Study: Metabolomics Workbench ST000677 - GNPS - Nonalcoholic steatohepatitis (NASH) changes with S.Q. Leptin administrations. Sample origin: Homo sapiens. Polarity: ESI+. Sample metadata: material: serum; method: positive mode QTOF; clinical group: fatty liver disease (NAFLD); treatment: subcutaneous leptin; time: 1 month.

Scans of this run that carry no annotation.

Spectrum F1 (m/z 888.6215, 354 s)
m/e | 184.0742 | 341.3050 | 342.3063 | 627.5318 | 628.5364 | 830.5677
norm. int. | 32 | 52 | 42 | 156 | 999 | 400

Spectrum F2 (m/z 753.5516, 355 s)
m/e | 184.0726 | 185.0745 | 525.3236 | 542.4902 | 543.5073 | 619.4723 | 620.4727 | 666.4836 | 667.4731 | 667.4910 | 703.5744 | 704.5803 | 725.5590 | 726.5600 | 727.5640 | 743.4573 | 744.4547 | 744.5067
norm. int. | 784 | 72 | 29 | 155 | 56 | 174 | 114 | 299 | 42 | 121 | 818 | 674 | 999 | 780 | 39 | 144 | 28 | 28

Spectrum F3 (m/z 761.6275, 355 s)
m/e | 184.0732 | 703.5732 | 761.6172
norm. int. | 225 | 999 | 212

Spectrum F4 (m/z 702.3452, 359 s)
m/e | 184.0721 | 185.0762 | 685.5641
norm. int. | 999 | 118 | 43

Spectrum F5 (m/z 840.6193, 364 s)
m/e | 184.0731 | 782.5685 | 840.6189
norm. int. | 107 | 999 | 268

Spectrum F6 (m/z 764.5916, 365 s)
m/e | 184.0721 | 337.2760 | 339.2887 | 579.5359 | 623.5016 | 706.5381
norm. int. | 195 | 24 | 25 | 22 | 647 | 999

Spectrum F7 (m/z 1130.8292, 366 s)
m/e | 692.4836 | 692.5103 | 693.5223 | 725.5535 | 725.5899 | 726.5656 | 727.5594 | 728.5269 | 729.5861 | 730.6112 | 745.4892 | 751.5712 | 752.5714 | 753.5859 | 778.5344 | 804.5609 | 829.5416 | 1130.8320
norm. int. | 49 | 37 | 26 | 79 | 26 | 35 | 22 | 97 | 49 | 26 | 21 | 414 | 243 | 52 | 47 | 117 | 22 | 999

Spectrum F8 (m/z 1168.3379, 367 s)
m/e | 568.5117 | 692.4980 | 725.5577 | 726.5518 | 728.5128 | 751.5753 | 752.5623 | 752.5922 | 778.5233 | 778.5541 | 779.5342 | 802.5208 | 803.5587 | 804.5441 | 828.5524 | 829.5465 | 1164.6124 | 1168.3289
norm. int. | 24 | 54 | 41 | 30 | 42 | 310 | 37 | 109 | 71 | 53 | 28 | 42 | 23 | 93 | 89 | 32 | 31 | 999

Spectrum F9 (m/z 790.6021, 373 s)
m/e | 184.0736 | 649.5179 | 732.5524
norm. int. | 204 | 27 | 999

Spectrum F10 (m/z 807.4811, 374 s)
m/e | 86.0978 | 125.0001 | 184.0729 | 184.8566 | 184.9621 | 185.0753 | 496.3391 | 497.3412 | 624.5059 | 804.9985
norm. int. | 41 | 92 | 999 | 31 | 55 | 343 | 35 | 39 | 26 | 210

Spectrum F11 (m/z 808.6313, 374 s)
m/e | 86.0982 | 125.0003 | 184.0733 | 185.0761 | 186.0778 | 805.9982
norm. int. | 28 | 69 | 999 | 518 | 265 | 178

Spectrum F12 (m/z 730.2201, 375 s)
m/e | 124.9986 | 184.0728 | 185.0764
norm. int. | 27 | 999 | 74

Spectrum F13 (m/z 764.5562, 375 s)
m/e | 184.0735 | 579.5336 | 623.5031 | 764.5460
norm. int. | 212 | 25 | 788 | 999

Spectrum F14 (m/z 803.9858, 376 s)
m/e | 146.9819 | 184.0727 | 185.0760 | 599.4992 | 621.4865 | 745.4771 | 758.5618 | 782.5687 | 783.5710 | 784.5748 | 801.9688
norm. int. | 21 | 623 | 74 | 45 | 507 | 518 | 26 | 854 | 999 | 255 | 23

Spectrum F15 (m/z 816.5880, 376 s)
m/e | 184.0727 | 758.5675 | 782.5702 | 783.5729 | 804.5565 | 807.5765 | 808.5784 | 816.5872
norm. int. | 203 | 815 | 41 | 34 | 34 | 23 | 22 | 999

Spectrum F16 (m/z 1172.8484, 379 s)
m/e | 184.0720 | 621.4844 | 722.4807 | 745.4774 | 746.4941 | 758.5654 | 759.5604 | 780.5497 | 781.5519 | 781.5866 | 782.5676 | 783.5635 | 783.6055 | 804.5493 | 805.5558 | 806.5612 | 828.5809 | 1172.8348
norm. int. | 116 | 48 | 44 | 96 | 66 | 436 | 159 | 591 | 263 | 65 | 751 | 268 | 41 | 999 | 630 | 90 | 55 | 716

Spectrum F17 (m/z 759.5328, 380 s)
m/e | 86.0972 | 124.9995 | 184.0721 | 184.8559 | 184.9606 | 185.0745 | 496.3371 | 497.3427 | 503.3302 | 576.5040 | 757.1506
norm. int. | 44 | 103 | 999 | 51 | 61 | 366 | 42 | 50 | 22 | 31 | 196

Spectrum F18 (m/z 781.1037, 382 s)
m/e | 146.9810 | 184.0724 | 185.0751 | 465.2384 | 575.5027 | 576.5112 | 597.4857 | 598.4882 | 721.4745 | 722.4817 | 758.5660 | 759.5800 | 760.5792 | 761.5850
norm. int. | 184 | 567 | 41 | 46 | 252 | 92 | 999 | 391 | 979 | 635 | 163 | 39 | 71 | 50

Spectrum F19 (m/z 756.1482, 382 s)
m/e | 184.0732 | 185.0735 | 754.1396
norm. int. | 999 | 31 | 29

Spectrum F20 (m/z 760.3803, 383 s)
m/e | 86.0980 | 125.0001 | 184.0731 | 185.0758 | 186.0775 | 497.3420 | 758.1490
norm. int. | 28 | 66 | 999 | 462 | 219 | 21 | 95

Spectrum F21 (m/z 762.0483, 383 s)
m/e | 86.0972 | 125.0001 | 184.0734 | 185.0763 | 186.0777 | 187.0798 | 759.1534
norm. int. | 22 | 44 | 999 | 419 | 319 | 45 | 41

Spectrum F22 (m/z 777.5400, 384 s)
m/e | 184.0719 | 443.2549 | 478.2567 | 478.3295 | 502.3099 | 502.3332 | 575.4985 | 605.5266 | 605.5608 | 637.4137 | 640.2590 | 649.4155 | 664.2829 | 737.4706 | 758.5485 | 759.5685 | 775.0511 | 777.5398
norm. int. | 26 | 7 | 8 | 112 | 26 | 83 | 33 | 18 | 16 | 9 | 7 | 54 | 13 | 19 | 18 | 8 | 9 | 999

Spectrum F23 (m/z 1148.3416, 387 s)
m/e | 184.0713 | 597.4930 | 721.4739 | 758.5687 | 759.5621 | 780.5482 | 781.5433 | 808.5963
norm. int. | 58 | 34 | 59 | 785 | 62 | 999 | 24 | 27

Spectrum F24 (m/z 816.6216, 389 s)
m/e | 184.0736 | 758.5691 | 816.6095
norm. int. | 128 | 999 | 358

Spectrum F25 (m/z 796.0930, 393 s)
m/e | 184.0728 | 623.4932 | 624.5054 | 747.4897 | 748.5027 | 784.5806 | 785.5811
norm. int. | 999 | 82 | 49 | 103 | 48 | 683 | 586

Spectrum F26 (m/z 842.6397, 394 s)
m/e | 184.0730 | 784.5847 | 842.6356
norm. int. | 104 | 999 | 225

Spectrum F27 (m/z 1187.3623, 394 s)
m/e | 184.0721 | 747.4944 | 758.5496 | 759.5430 | 780.5546 | 781.5369 | 784.5867 | 785.5929 | 785.6287 | 806.5641 | 807.5729 | 808.5939 | 809.5765 | 830.5475 | 830.5905 | 831.5820 | 1187.3585
norm. int. | 61 | 63 | 29 | 27 | 28 | 27 | 683 | 59 | 24 | 999 | 110 | 21 | 26 | 33 | 21 | 24 | 308

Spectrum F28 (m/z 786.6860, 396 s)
m/e | 86.0975 | 124.9997 | 184.0725 | 185.0755 | 186.0769 | 784.0802
norm. int. | 23 | 55 | 999 | 543 | 274 | 153

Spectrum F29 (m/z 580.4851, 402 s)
m/e | 135.1154 | 147.1138 | 243.2075 | 257.2135 | 261.2199 | 283.2299 | 285.2438 | 301.1406 | 301.1563 | 302.1414 | 309.2413 | 311.2569 | 335.2606 | 337.2705 | 339.2813 | 545.4584 | 563.4632 | 563.4839
norm. int. | 28 | 33 | 48 | 98 | 79 | 118 | 579 | 116 | 58 | 109 | 78 | 56 | 283 | 282 | 58 | 999 | 280 | 104

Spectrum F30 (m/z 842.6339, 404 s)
m/e | 184.0734 | 784.5833
norm. int. | 144 | 999

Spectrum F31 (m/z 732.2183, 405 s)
m/e | 124.9996 | 184.0731 | 185.0737 | 729.2872
norm. int. | 24 | 999 | 55 | 32

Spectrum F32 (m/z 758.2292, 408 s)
m/e | 124.9995 | 184.0731 | 185.0759
norm. int. | 24 | 999 | 58

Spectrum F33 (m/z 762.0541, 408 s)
m/e | 86.0980 | 125.0001 | 184.0728 | 185.0755 | 759.1577
norm. int. | 38 | 92 | 999 | 355 | 59

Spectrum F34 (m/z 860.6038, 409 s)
m/e | 184.0734 | 504.3357 | 579.5213 | 760.5854 | 761.5974 | 800.5307 | 801.5207 | 860.6107
norm. int. | 110 | 5 | 10 | 186 | 8 | 19 | 9 | 999

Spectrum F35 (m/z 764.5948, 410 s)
m/e | 184.0733 | 185.0762 | 186.0773 | 187.0808 | 579.5324 | 623.5101 | 762.1487 | 764.5945
norm. int. | 103 | 51 | 56 | 12 | 111 | 12 | 7 | 999

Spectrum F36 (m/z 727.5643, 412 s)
m/e | 337.2722 | 338.2767 | 390.2761 | 391.2790 | 460.2787 | 461.2854 | 585.5247 | 586.5264 | 709.5336
norm. int. | 346 | 342 | 175 | 161 | 24 | 28 | 87 | 999 | 21

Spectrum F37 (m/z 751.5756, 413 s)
m/e | 203.1792 | 269.2267 | 292.2993 | 293.3063 | 361.2732 | 362.2767 | 364.2602 | 365.2651 | 387.2874 | 388.2940 | 390.2758 | 391.2781 | 484.2803 | 485.2858 | 609.5233 | 610.5259 | 733.5344 | 749.1416
norm. int. | 52 | 30 | 36 | 30 | 938 | 999 | 39 | 35 | 92 | 113 | 705 | 623 | 80 | 91 | 67 | 867 | 114 | 47

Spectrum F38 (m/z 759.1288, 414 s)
m/e | 125.0000 | 184.0727 | 185.0764
norm. int. | 31 | 999 | 67

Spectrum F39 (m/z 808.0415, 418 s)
m/e | 146.9810 | 184.0738 | 185.0746 | 603.5304 | 625.5162 | 749.5092 | 786.5930 | 786.6679 | 787.6009 | 788.6033 | 789.6380
norm. int. | 36 | 540 | 55 | 82 | 329 | 468 | 751 | 26 | 999 | 284 | 32

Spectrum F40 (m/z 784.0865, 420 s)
m/e | 125.0017 | 184.0728 | 185.0753 | 781.5569 | 782.0771
norm. int. | 22 | 999 | 56 | 32 | 27

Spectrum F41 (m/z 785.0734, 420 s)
m/e | 125.0007 | 184.0732 | 185.0760 | 760.5834 | 782.0955 | 783.5722
norm. int. | 29 | 999 | 47 | 30 | 29 | 27

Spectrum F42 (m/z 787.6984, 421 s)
m/e | 86.0976 | 124.9997 | 184.0724 | 184.8566 | 184.9612 | 185.0745 | 503.3314 | 524.3694 | 525.3737 | 604.5355 | 785.0923
norm. int. | 45 | 101 | 999 | 70 | 55 | 393 | 25 | 42 | 67 | 37 | 286

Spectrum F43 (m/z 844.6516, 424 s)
m/e | 184.0733 | 786.5988 | 844.6488
norm. int. | 102 | 999 | 254

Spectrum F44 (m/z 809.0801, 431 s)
m/e | 146.9812 | 184.0733 | 185.0753 | 603.5334 | 625.5167 | 626.5202 | 749.5078 | 750.5091 | 786.5970 | 787.6023 | 788.6118 | 806.0053 | 809.0732
norm. int. | 72 | 999 | 41 | 161 | 516 | 140 | 611 | 190 | 138 | 223 | 101 | 38 | 44

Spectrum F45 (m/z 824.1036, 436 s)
m/e | 124.9989 | 184.0731 | 185.0767 | 186.0780 | 651.5271 | 652.5289 | 775.5215 | 776.5341 | 812.6154 | 813.6192 | 824.1017
norm. int. | 29 | 999 | 98 | 24 | 48 | 44 | 59 | 58 | 501 | 439 | 134

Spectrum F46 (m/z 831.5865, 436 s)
m/e | 184.0725 | 185.0769 | 467.3589 | 506.3504 | 528.3397 | 528.3587 | 629.5609 | 648.4902 | 651.6235 | 668.6104 | 689.4592 | 744.5695 | 744.6025 | 772.5038 | 772.5522 | 773.6227 | 813.6622 | 831.5914
norm. int. | 183 | 38 | 32 | 21 | 22 | 41 | 22 | 17 | 16 | 17 | 22 | 29 | 16 | 30 | 59 | 130 | 43 | 999

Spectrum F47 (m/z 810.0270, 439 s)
m/e | 125.0006 | 146.9828 | 184.0732 | 185.0765 | 625.5684 | 626.5311 | 626.5747 | 725.5127 | 749.5741 | 750.5649 | 775.5024 | 782.6136 | 784.5812 | 785.5844 | 785.6173 | 785.6619 | 807.6352 | 808.0153
norm. int. | 26 | 27 | 999 | 29 | 46 | 62 | 179 | 44 | 35 | 388 | 29 | 49 | 259 | 124 | 54 | 46 | 101 | 31

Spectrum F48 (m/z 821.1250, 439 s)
m/e | 124.9999 | 184.0732 | 185.0765 | 748.5559 | 762.5934 | 763.6014 | 807.6305 | 821.1142
norm. int. | 28 | 999 | 32 | 23 | 548 | 159 | 151 | 51

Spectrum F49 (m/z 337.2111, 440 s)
m/e | 59.0633 | 279.0891 | 337.2105
norm. int. | 999 | 26 | 493

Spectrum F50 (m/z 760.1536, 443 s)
m/e | 125.0000 | 184.0728 | 185.0762 | 741.6299
norm. int. | 33 | 999 | 33 | 28

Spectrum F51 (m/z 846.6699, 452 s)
m/e | 184.0732 | 788.6145
norm. int. | 109 | 999

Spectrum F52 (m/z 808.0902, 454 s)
m/e | 184.0735 | 185.0760 | 262.2528 | 504.3474 | 506.3628 | 603.5276 | 610.6038 | 624.5670 | 625.5775 | 628.6059 | 646.6024 | 748.5623 | 749.5129 | 749.5632 | 788.6271 | 790.6640 | 805.6786 | 808.0925
norm. int. | 635 | 111 | 56 | 66 | 52 | 45 | 48 | 774 | 43 | 211 | 59 | 999 | 156 | 81 | 86 | 521 | 49 | 651

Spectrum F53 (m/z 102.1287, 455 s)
m/e | 58.0695 | 60.0475 | 60.0837 | 84.0810 | 102.1280
norm. int. | 29 | 999 | 206 | 21 | 693

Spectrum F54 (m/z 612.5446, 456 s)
m/e | 311.2561 | 312.2610 | 313.2709 | 314.2782 | 315.2796 | 337.2783 | 338.2756 | 339.2832 | 340.2930 | 341.2919 | 575.4934 | 576.5072 | 577.5060 | 595.5200 | 612.5469
norm. int. | 54 | 78 | 167 | 175 | 112 | 75 | 141 | 144 | 140 | 80 | 25 | 59 | 999 | 74 | 618

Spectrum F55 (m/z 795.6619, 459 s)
m/e | 184.0733 | 612.5674 | 736.5612 | 793.0925
norm. int. | 40 | 461 | 999 | 29

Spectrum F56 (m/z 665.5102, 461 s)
m/e | 383.1427 | 384.1428 | 385.1468 | 439.1999 | 440.2042 | 441.2083 | 495.2611 | 496.2653 | 497.2716 | 551.3214 | 552.3257 | 553.3306 | 608.3926 | 609.3971 | 663.3954 | 665.5009
norm. int. | 8 | 6 | 5 | 13 | 22 | 22 | 16 | 75 | 88 | 6 | 54 | 113 | 33 | 178 | 6 | 999

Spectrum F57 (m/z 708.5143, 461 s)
m/e | 439.1970 | 495.2642 | 551.3260 | 607.3858 | 663.4489 | 667.2388 | 708.5063
norm. int. | 12 | 109 | 117 | 229 | 489 | 25 | 999

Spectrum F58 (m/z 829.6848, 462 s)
m/e | 184.0720 | 282.2808 | 631.6172 | 646.4898 | 648.6304 | 649.6258 | 666.6396 | 667.6399 | 763.5891 | 770.4705 | 771.6043 | 811.6657 | 821.6502 | 822.6438 | 829.6785
norm. int. | 106 | 7 | 18 | 17 | 27 | 140 | 60 | 343 | 10 | 12 | 11 | 12 | 16 | 11 | 999

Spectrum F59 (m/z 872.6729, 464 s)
m/e | 184.0727 | 813.5730 | 814.6296
norm. int. | 152 | 35 | 999

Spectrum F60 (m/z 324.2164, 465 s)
m/e | 115.0778 | 149.0228 | 205.0872 | 279.1585 | 324.2165
norm. int. | 23 | 650 | 463 | 655 | 999
